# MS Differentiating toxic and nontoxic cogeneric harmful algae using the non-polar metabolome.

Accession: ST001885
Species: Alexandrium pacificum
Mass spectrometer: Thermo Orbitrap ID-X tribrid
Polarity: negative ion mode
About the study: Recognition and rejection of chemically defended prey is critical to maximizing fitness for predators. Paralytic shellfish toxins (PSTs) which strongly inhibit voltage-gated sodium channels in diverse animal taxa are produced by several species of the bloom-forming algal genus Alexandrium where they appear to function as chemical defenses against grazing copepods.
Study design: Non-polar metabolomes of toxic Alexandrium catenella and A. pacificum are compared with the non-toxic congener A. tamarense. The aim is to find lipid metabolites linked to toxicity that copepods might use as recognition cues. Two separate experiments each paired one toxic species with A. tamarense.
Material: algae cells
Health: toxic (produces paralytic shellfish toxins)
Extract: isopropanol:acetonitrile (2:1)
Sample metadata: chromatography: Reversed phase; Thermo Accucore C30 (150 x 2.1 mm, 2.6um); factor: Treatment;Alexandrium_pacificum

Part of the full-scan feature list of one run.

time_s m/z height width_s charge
261 1240.921 2.6e5 3 -
261 797.558 2.5e5 7 1
261 273.187 2.4e5 4 -
261 853.563 2.2e5 4 -
261 483.454 2.1e5 4 1
261 761.594 1.7e5 4 1
261 1239.918 1.7e5 4 -
261 195.811 1.6e5 4 -
261 531.434 1.5e5 6 -
261 744.535 4.8e5 5 1
261 481.463 4.2e5 5 1
261 703.515 2.9e5 4 1
261 170.833 2.9e5 3 -
261 872.626 2.0e5 4 -
261 168.836 2.0e5 3 -
261 1498.007 1.9e5 4 1
261 172.830 1.6e5 3 -
261 934.543 1.5e5 7 -
262 255.233 3.4e5 7 -
262 651.531 2.3e5 4 1
263 611.453 5.8e5 6 1
263 869.500 2.1e5 2 -
263 774.495 2.0e5 4 1
263 733.505 1.6e5 3 -
263 1410.035 1.6e5 4 -
263 933.625 1.5e5 4 -
263 743.532 9.5e5 4 -
263 749.473 4.3e5 4 1
263 614.499 2.4e5 5 -
264 158.975 8.4e5 4 -
264 553.494 7.5e5 4 1
264 705.531 4.0e5 4 1
264 664.516 2.7e5 6 1
264 1260.017 2.6e5 4 -
264 821.534 1.4e5 4 -
265 713.492 2.9e5 4 -
265 367.264 1.9e5 6 -
265 480.451 1.6e5 6 -
265 1197.871 1.5e5 2 1
265 650.468 8.4e5 4 -
265 721.502 5.6e5 5 1
265 1099.664 3.8e5 5 1
265 728.547 3.7e5 4 1
265 173.435 3.1e5 9 -
265 1287.035 2.5e5 7 1
265 1074.871 1.9e5 3 -
265 1139.034 1.7e5 3 1
265 639.078 1.6e5 4 -
265 629.981 1.5e5 4 -
266 660.501 8.4e5 4 1
266 1118.934 7.0e5 6 1
266 772.522 4.2e5 4 1
266 997.519 3.8e5 4 1
266 1354.999 3.2e5 4 1
266 535.474 3.2e5 6 -
266 536.478 2.0e5 7 -
266 987.518 1.8e5 7 1
266 1185.994 5.1e5 5 1
266 621.583 2.8e5 9 -
266 565.556 2.7e5 8 -
267 594.554 4.0e5 9 -
267 479.448 3.9e5 11 -
267 1286.032 3.2e5 6 -
267 636.277 2.9e5 4 1
267 564.544 2.7e5 14 -
267 607.458 2.7e5 4 -
267 552.465 2.5e5 6 1
267 665.547 1.5e5 3 -
268 746.488 3.1e5 6 1
268 915.545 2.9e5 6 1
268 1267.055 2.3e5 4 1
268 769.574 1.7e5 7 -
268 777.661 1.7e5 38 -
268 1437.066 1.5e5 4 -
268 798.538 9.2e5 6 1
268 677.547 8.8e5 7 1
268 688.425 3.2e5 2 -
268 873.459 2.8e5 2 -
268 630.487 2.5e5 3 -
268 652.596 1.7e5 7 -
268 1281.069 1.5e5 3 -
269 1337.026 9.7e5 3 1
269 837.529 3.9e5 2 1
269 689.547 3.6e5 5 1
269 1125.680 3.6e5 5 1
269 1213.985 3.5e5 3 1
269 841.522 3.5e5 4 1
269 689.511 2.6e5 7 1
269 731.522 2.4e5 6 -
269 1293.071 2.2e5 3 -
269 769.547 2.2e5 4 -
269 664.597 1.8e5 36 -
269 967.634 1.7e5 3 -
269 170.833 1.6e5 4 -
269 1201.746 1.6e5 2 -
269 706.436 1.6e5 2 -
269 835.704 1.5e5 7 -
269 679.588 1.5e5 6 -
269 755.531 1.5e5 7 1
269 928.834 4.9e5 3 1
